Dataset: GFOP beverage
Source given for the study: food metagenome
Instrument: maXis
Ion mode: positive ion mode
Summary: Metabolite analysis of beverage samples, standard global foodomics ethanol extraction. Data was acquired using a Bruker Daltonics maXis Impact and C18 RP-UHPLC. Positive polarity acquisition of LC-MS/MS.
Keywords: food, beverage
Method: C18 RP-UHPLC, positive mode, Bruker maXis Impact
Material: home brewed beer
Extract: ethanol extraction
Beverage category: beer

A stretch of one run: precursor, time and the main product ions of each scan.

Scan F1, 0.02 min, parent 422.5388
m/e | Int.
:--- | :---
131.000 | 0.76
149.012 | 1.00
167.021 | 0.45
288.480 | 0.24
307.493 | 0.24
308.493 | 0.18
318.499 | 0.23
376.513 | 0.20

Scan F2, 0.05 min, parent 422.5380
m/e | Int.
:--- | :---
118.998 | 0.26
131.001 | 0.78
149.013 | 1.00
167.022 | 0.36

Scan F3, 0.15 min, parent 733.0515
m/e | Int.
:--- | :---
115.034 | 0.12
131.001 | 0.20
149.011 | 0.21
167.021 | 0.09
377.019 | 0.21
602.023 | 0.10
622.028 | 1.00
623.036 | 0.15
644.010 | 0.69
645.011 | 0.12

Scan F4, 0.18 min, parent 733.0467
m/e | Int.
:--- | :---
112.991 | 0.08
115.035 | 0.14
130.999 | 0.29
149.010 | 0.41
167.018 | 0.11
377.016 | 0.38
602.015 | 0.10
622.031 | 1.00
623.033 | 0.21
644.012 | 0.87

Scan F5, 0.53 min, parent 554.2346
m/e | Int.
:--- | :---
166.086 | 0.08
178.085 | 0.05
264.122 | 0.13
282.131 | 0.03
292.117 | 0.23
293.121 | 0.04
310.128 | 1.00
311.131 | 0.18
328.139 | 0.19
329.141 | 0.04

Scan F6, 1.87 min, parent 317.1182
m/e | Int.
:--- | :---
105.032 | 0.33
106.036 | 0.07
131.001 | 0.04
149.010 | 0.04
149.058 | 1.00
150.063 | 0.09
171.099 | 0.82
172.103 | 0.05
259.118 | 0.05
277.131 | 0.09

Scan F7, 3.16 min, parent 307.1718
m/e | Int.
:--- | :---
117.033 | 0.05
145.027 | 0.37
147.122 | 0.05
149.058 | 0.04
177.054 | 1.00
178.057 | 0.10
278.056 | 0.08
293.079 | 0.10
295.096 | 0.06
307.174 | 0.07

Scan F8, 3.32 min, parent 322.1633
m/e | Int.
:--- | :---
145.028 | 0.25
147.123 | 1.00
173.103 | 0.63
177.053 | 0.61
201.053 | 0.32
265.085 | 0.30
292.073 | 0.23
293.080 | 0.28
307.096 | 0.41
308.067 | 0.64

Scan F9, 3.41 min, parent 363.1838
m/e | Int.
:--- | :---
131.128 | 0.21
157.107 | 0.22
204.097 | 0.19
275.171 | 0.27
278.056 | 0.26
293.080 | 0.69
295.095 | 1.00
296.098 | 0.21
321.074 | 0.75
363.184 | 0.23

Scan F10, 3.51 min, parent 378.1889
m/e | Int.
:--- | :---
157.107 | 0.46
216.087 | 0.29
275.172 | 0.30
293.080 | 0.26
307.095 | 0.27
308.068 | 0.27
323.092 | 0.35
325.106 | 0.84
351.085 | 1.00
378.190 | 0.38

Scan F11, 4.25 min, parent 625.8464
m/e | Int.
:--- | :---
228.133 | 0.05
355.171 | 0.05
477.988 | 0.04
540.003 | 0.08
541.004 | 0.08
558.013 | 0.04
559.021 | 0.04
622.029 | 0.41
623.030 | 1.00
624.033 | 0.17

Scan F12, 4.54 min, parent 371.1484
m/e | Int.
:--- | :---
179.033 | 1.00
180.037 | 0.12
182.097 | 0.04
197.041 | 0.03
210.090 | 0.14
233.078 | 0.08
251.090 | 0.08
299.088 | 0.05

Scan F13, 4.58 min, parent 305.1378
m/e | Int.
:--- | :---
180.081 | 0.05
205.074 | 0.09
206.081 | 0.18
207.092 | 0.04
232.061 | 0.06
235.086 | 0.06
258.111 | 0.05
263.080 | 1.00
281.092 | 0.08
303.050 | 0.32

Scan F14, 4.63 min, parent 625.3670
m/e | Int.
:--- | :---
477.988 | 0.04
540.005 | 0.11
558.015 | 0.04
622.028 | 1.00
623.031 | 0.25

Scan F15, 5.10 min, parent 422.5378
m/e | Int.
:--- | :---
131.001 | 1.00
149.012 | 0.68
167.023 | 0.53
309.102 | 0.21

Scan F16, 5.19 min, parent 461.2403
m/e | Int.
:--- | :---
132.101 | 0.10
247.084 | 0.07
269.104 | 0.18
287.114 | 0.15
333.173 | 0.07
351.184 | 0.21
369.194 | 0.55
370.199 | 0.07
387.205 | 1.00
388.208 | 0.22

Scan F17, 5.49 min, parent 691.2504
m/e | Int.
:--- | :---
337.105 | 1.00
338.102 | 0.18
347.310 | 0.07
353.229 | 0.13
377.128 | 0.09
425.316 | 0.44
426.318 | 0.25
455.328 | 0.13
635.394 | 0.07
653.405 | 0.14

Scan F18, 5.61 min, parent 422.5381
m/e | Int.
:--- | :---
112.991 | 0.22
131.000 | 0.91
149.009 | 1.00
167.007 | 0.21

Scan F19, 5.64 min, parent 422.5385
m/e | Int.
:--- | :---
98.974 | 0.16
131.000 | 1.00
149.012 | 0.70
167.021 | 0.36
420.248 | 0.14

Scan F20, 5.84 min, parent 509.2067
m/e | Int.
:--- | :---
131.002 | 0.22
133.086 | 0.24
307.087 | 0.15
325.096 | 0.14
353.126 | 0.17
355.155 | 0.24
373.168 | 0.55
391.180 | 1.00
392.180 | 0.26
409.188 | 0.67

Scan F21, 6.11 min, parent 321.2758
m/e | Int.
:--- | :---
127.072 | 0.10
139.074 | 0.05
209.104 | 0.06
209.150 | 1.00
210.150 | 0.11
321.277 | 0.21

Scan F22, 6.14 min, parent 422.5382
m/e | Int.
:--- | :---
112.991 | 0.27
131.000 | 0.65
149.010 | 1.00
167.022 | 0.27
293.141 | 0.38
304.157 | 0.30
415.976 | 0.22

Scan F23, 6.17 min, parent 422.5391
m/e | Int.
:--- | :---
112.987 | 0.16
131.001 | 0.92
149.011 | 1.00
167.023 | 0.46
337.163 | 0.17

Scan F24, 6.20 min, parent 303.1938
m/e | Int.
:--- | :---
131.003 | 0.08
191.107 | 0.06
234.122 | 0.15
235.129 | 0.05
303.192 | 1.00

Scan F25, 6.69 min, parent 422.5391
m/e | Int.
:--- | :---
98.975 | 0.15
131.001 | 1.00
149.013 | 0.66
167.022 | 0.15
301.143 | 0.14

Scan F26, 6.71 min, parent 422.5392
m/e | Int.
:--- | :---
131.001 | 0.87
149.011 | 1.00
167.022 | 0.53
180.990 | 0.17
217.112 | 0.18
273.144 | 0.22
301.150 | 0.31
333.180 | 0.17
343.190 | 0.22
393.969 | 0.16

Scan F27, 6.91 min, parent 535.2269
m/e | Int.
:--- | :---
387.153 | 0.13
405.157 | 0.22
423.172 | 0.08
443.179 | 0.53
444.181 | 0.15
445.185 | 0.07
461.189 | 1.00
462.190 | 0.21
463.196 | 0.06
479.206 | 0.18

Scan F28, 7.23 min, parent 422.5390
m/e | Int.
:--- | :---
131.000 | 1.00
149.010 | 0.97
167.020 | 0.68
298.484 | 0.24
317.493 | 0.31
376.514 | 0.39
385.519 | 0.25

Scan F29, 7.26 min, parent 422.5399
m/e | Int.
:--- | :---
130.999 | 0.85
149.011 | 1.00
167.020 | 0.60
333.947 | 0.20

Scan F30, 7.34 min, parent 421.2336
m/e | Int.
:--- | :---
131.001 | 1.00
149.014 | 0.90
167.025 | 0.35
221.055 | 0.29
268.307 | 0.35
321.141 | 0.47
419.185 | 0.71
421.238 | 0.51

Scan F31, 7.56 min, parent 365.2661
m/e | Int.
:--- | :---
131.003 | 0.06
363.250 | 0.05
365.265 | 1.00

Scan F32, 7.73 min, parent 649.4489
m/e | Int.
:--- | :---
133.086 | 0.03
145.051 | 0.04
337.104 | 0.43
338.107 | 0.08
649.450 | 1.00

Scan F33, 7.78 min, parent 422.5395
m/e | Int.
:--- | :---
112.991 | 0.34
131.002 | 1.00
149.010 | 0.89
167.019 | 0.41
239.151 | 0.26
314.113 | 0.24

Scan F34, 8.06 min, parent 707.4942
m/e | Int.
:--- | :---
133.084 | 0.02
291.230 | 0.01
365.136 | 0.01
707.493 | 1.00

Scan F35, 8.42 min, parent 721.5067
m/e | Int.
:--- | :---
721.353 | 0.04
721.508 | 1.00

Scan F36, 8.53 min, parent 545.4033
m/e | Int.
:--- | :---
545.401 | 1.00

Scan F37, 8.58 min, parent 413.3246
m/e | Int.
:--- | :---
233.081 | 0.04
410.474 | 0.13
411.468 | 0.03
413.323 | 1.00

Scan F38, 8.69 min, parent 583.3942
m/e | Int.
:--- | :---
527.163 | 0.06
583.394 | 1.00

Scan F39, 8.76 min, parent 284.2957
m/e | Int.
:--- | :---
88.076 | 0.14
152.055 | 0.05
284.294 | 1.00

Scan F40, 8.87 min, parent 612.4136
m/e | Int.
:--- | :---
612.415 | 1.00

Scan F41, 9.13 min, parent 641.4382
m/e | Int.
:--- | :---
641.436 | 1.00
641.936 | 0.60

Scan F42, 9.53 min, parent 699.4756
m/e | Int.
:--- | :---
175.134 | 0.04
447.296 | 0.04
699.477 | 1.00

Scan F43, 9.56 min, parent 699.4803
m/e | Int.
:--- | :---
384.330 | 0.05
505.331 | 0.05
699.475 | 1.00

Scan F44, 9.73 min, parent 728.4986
m/e | Int.
:--- | :---
337.107 | 0.05
389.250 | 0.03
447.294 | 0.04
621.421 | 0.05
728.499 | 1.00

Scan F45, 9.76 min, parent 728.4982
m/e | Int.
:--- | :---
337.102 | 0.57
338.110 | 0.11
413.266 | 0.07
728.496 | 1.00

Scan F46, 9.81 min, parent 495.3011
m/e | Int.
:--- | :---
494.572 | 0.11
495.302 | 1.00

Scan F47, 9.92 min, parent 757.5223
m/e | Int.
:--- | :---
175.136 | 0.05
337.103 | 0.04
447.283 | 0.03
505.337 | 0.03
563.367 | 0.03
755.455 | 0.05
757.519 | 1.00

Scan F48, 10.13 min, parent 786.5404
m/e | Int.
:--- | :---
117.091 | 0.04
184.074 | 0.04
203.056 | 0.03
447.285 | 0.04
505.328 | 0.04
563.382 | 0.03
621.413 | 0.03
679.457 | 0.03
737.491 | 0.02
786.540 | 1.00

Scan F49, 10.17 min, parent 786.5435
m/e | Int.
:--- | :---
117.091 | 0.05
184.072 | 0.09
190.902 | 0.04
284.813 | 0.06
337.103 | 0.04
786.540 | 1.00

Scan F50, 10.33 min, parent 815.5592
m/e | Int.
:--- | :---
184.070 | 0.04
337.109 | 0.07
389.251 | 0.04
563.383 | 0.03
621.417 | 0.05
679.453 | 0.03
815.561 | 1.00

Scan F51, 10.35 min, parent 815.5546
m/e | Int.
:--- | :---
157.104 | 0.05
184.071 | 0.08
284.811 | 0.03
337.104 | 0.07
389.256 | 0.03
447.293 | 0.04
679.454 | 0.03
815.564 | 1.00

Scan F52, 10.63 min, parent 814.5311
m/e | Int.
:--- | :---
337.103 | 0.04
475.287 | 0.05
591.373 | 0.04
765.498 | 0.06
814.536 | 1.00

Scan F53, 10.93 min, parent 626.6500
m/e | Int.
:--- | :---
190.901 | 0.04
415.967 | 0.04
478.986 | 0.06
541.011 | 0.12
542.011 | 0.06
559.023 | 0.04
623.032 | 1.00
624.034 | 0.63
624.388 | 0.05
625.045 | 0.09

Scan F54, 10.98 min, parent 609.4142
m/e | Int.
:--- | :---
380.246 | 0.07
609.413 | 1.00

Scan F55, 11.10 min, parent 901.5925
m/e | Int.
:--- | :---
157.120 | 0.03
190.899 | 0.03
200.121 | 0.04
475.291 | 0.04
591.370 | 0.04
649.413 | 0.03
707.463 | 0.03
899.133 | 0.03
899.633 | 0.04
901.599 | 1.00

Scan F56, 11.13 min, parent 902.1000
m/e | Int.
:--- | :---
203.128 | 0.03
417.250 | 0.04
475.290 | 0.05
533.324 | 0.04
591.374 | 0.05
649.421 | 0.04
707.449 | 0.05
765.498 | 0.04
899.616 | 0.04
902.098 | 1.00

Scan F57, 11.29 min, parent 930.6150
m/e | Int.
:--- | :---
87.043 | 0.03
203.126 | 0.04
475.286 | 0.03
591.372 | 0.05
649.422 | 0.05
765.506 | 0.04
823.551 | 0.03
928.139 | 0.07
928.651 | 0.03
930.619 | 1.00

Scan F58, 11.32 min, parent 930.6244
m/e | Int.
:--- | :---
157.122 | 0.03
190.901 | 0.03
200.120 | 0.04
475.288 | 0.06
533.329 | 0.05
591.369 | 0.05
707.453 | 0.07
823.542 | 0.04
928.648 | 0.04
930.617 | 1.00

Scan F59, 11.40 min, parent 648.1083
m/e | Int.
:--- | :---
90.974 | 0.04
337.105 | 0.40
338.113 | 0.08
380.243 | 0.06
409.274 | 0.04
621.420 | 0.04
648.108 | 1.00

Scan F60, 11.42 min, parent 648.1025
m/e | Int.
:--- | :---
337.103 | 0.28
338.104 | 0.04
371.239 | 0.03
423.256 | 0.03
438.282 | 0.04
447.286 | 0.03
467.316 | 0.04
505.338 | 0.04
621.422 | 0.05
648.107 | 1.00
